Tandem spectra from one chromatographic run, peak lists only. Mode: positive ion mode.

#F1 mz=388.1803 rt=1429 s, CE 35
145.0078 10
162.8816 21
182.1214 2
209.0100 75
325.0054 100
369.8809 9
370.6724 27
371.3142 3

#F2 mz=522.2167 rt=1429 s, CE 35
165.0060 15
182.0324 100
314.0729 2

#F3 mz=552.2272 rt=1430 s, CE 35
165.0220 14
182.0224 100

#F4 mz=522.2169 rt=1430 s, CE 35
165.0227 17
182.0274 100

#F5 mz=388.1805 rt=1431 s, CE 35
144.9214 14
162.9228 27
181.9179 4
208.7901 100
325.1176 94
344.1555 2
368.9594 4
369.7719 11
370.7159 31

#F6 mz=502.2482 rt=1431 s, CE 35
163.1755 79
181.9416 15
219.1982 24
228.2184 19
261.1394 15
268.9459 27
283.3177 14
288.8073 20
308.1368 19
321.3099 8
325.1964 71
326.1766 69
340.1793 22
352.1041 34
371.3351 29
372.7965 72
377.4061 25
398.2082 49
410.8645 63
416.0718 17
420.3101 80
455.6951 20
456.4171 25
457.6908 8
458.3580 27
483.6530 23
484.5005 17
485.2319 100

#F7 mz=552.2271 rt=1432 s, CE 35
164.9969 14
182.0357 100

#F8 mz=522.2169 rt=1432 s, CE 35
165.0393 15
182.0056 100
314.1995 4

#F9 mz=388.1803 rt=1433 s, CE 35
126.9570 3
144.9446 14
162.9326 22
182.0473 4
208.8617 91
324.9932 100
344.1432 3
370.1162 3
370.7862 38

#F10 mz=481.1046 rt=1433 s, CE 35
335.1484 3
352.1077 100
463.1933 8

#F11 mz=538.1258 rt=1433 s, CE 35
231.0547 7
306.0920 11
317.1763 5
334.0820 100
409.1814 70
520.3053 11

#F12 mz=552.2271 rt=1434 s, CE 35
165.0588 16
182.0049 100

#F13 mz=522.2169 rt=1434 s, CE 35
164.9939 17
182.0160 100
313.9708 3

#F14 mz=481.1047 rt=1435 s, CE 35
334.1163 2
335.1350 2
352.1247 100
463.2756 7

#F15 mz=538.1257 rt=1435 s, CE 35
231.0785 7
306.1248 11
317.1659 5
334.0893 100
409.1215 70
520.3591 11

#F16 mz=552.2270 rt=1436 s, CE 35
164.9633 14
182.0716 100

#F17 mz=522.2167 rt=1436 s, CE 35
165.0652 16
182.0420 100
314.1512 3
390.2865 2

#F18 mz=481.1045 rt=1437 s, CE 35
334.1816 2
335.2057 2
352.1315 100
463.2908 7

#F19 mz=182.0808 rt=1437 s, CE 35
136.0037 25
164.9775 100

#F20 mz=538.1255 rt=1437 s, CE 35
231.1887 6
306.0505 12
317.1577 6
334.0391 100
409.1216 68
520.2737 11

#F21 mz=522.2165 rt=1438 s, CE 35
164.9794 18
182.0013 100
314.1893 3
390.3098 5

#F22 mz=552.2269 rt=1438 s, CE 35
165.0942 14
182.0805 100

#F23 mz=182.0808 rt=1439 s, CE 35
136.0133 25
164.9999 100

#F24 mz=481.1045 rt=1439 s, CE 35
335.1259 2
352.1306 100
463.1931 7

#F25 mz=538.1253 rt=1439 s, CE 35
231.0612 6
306.0689 13
317.1342 5
334.1384 100
409.1022 71
520.2848 11

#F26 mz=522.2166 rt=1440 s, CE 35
165.0148 15
182.0732 100
314.1392 2
390.1785 6

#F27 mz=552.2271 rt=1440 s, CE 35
165.0666 15
182.0294 100

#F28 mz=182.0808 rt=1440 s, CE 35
136.0205 24
165.0039 100

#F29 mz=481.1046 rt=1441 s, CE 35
335.1053 3
352.1193 100
463.1954 7

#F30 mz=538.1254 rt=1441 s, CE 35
231.0668 5
306.0582 11
317.0272 5
334.0420 100
409.0965 71
520.2328 13

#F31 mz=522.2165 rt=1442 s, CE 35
165.0634 18
182.0012 100
314.1851 3
390.1725 6

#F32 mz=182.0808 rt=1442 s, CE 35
136.0098 25
164.9774 100

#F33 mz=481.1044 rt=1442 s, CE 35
335.0378 2
352.1123 100
463.2315 7

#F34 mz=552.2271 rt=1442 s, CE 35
164.9948 14
182.0800 100
370.9833 3

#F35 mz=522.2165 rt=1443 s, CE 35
165.0799 18
165.9989 6
182.0481 100
183.0939 51
315.1343 5
390.3292 17
391.1857 10
504.4418 2
505.2001 4

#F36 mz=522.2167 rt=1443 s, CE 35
164.9240 18
181.9922 100
314.2100 3
390.2238 7

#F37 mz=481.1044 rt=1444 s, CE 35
335.1445 2
352.1401 100
463.2409 7

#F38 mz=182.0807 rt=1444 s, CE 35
136.0843 24
164.9834 100

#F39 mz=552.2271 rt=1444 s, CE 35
165.0632 13
182.0735 100
238.9440 4
370.8572 2

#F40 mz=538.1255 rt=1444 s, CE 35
231.1330 7
306.1458 11
317.0700 5
334.0878 100
409.0810 69
520.2080 11

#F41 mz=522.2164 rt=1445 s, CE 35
165.0544 17
182.0560 100
314.1311 4
390.3098 7

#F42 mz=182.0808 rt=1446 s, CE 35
136.0097 24
164.9628 100

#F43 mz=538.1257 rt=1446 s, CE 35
231.0752 7
306.1190 11
317.1270 6
334.0190 100
409.1047 68
520.2448 11

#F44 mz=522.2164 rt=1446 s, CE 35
165.0151 20
166.0583 8
182.0879 100
183.0872 58
295.1813 3
314.2717 3
315.1819 3
331.9389 3
390.2421 9
391.3502 7
513.7836 2

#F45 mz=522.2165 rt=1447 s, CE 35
164.9841 18
182.0419 100
314.1669 4
390.3001 4

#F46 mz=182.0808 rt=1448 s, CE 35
136.0772 25
164.9955 100

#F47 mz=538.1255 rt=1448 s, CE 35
231.0719 5
306.1382 11
317.0659 5
334.0459 100
409.0945 74
520.3077 11

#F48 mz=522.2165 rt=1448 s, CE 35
165.1572 12
165.9885 6
182.0710 100
182.9689 54
390.2271 14
391.2220 7
505.4545 4

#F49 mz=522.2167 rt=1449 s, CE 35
165.0747 19
182.0315 100
314.2173 3
390.2769 7

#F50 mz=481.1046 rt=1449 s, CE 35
335.0825 2
352.0919 100
463.2824 6

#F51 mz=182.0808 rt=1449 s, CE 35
136.0839 26
164.9583 100

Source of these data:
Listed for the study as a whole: Petroselinum crispum, blank sample
Instrument: LTQ-FT (Thermo Fisher Scientific)
Sample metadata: cultivar: Paramount; treatment: cultivation shelf grown; tissue: root; organism: Petroselinum crispum
Data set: LC-MS analysis of parsley
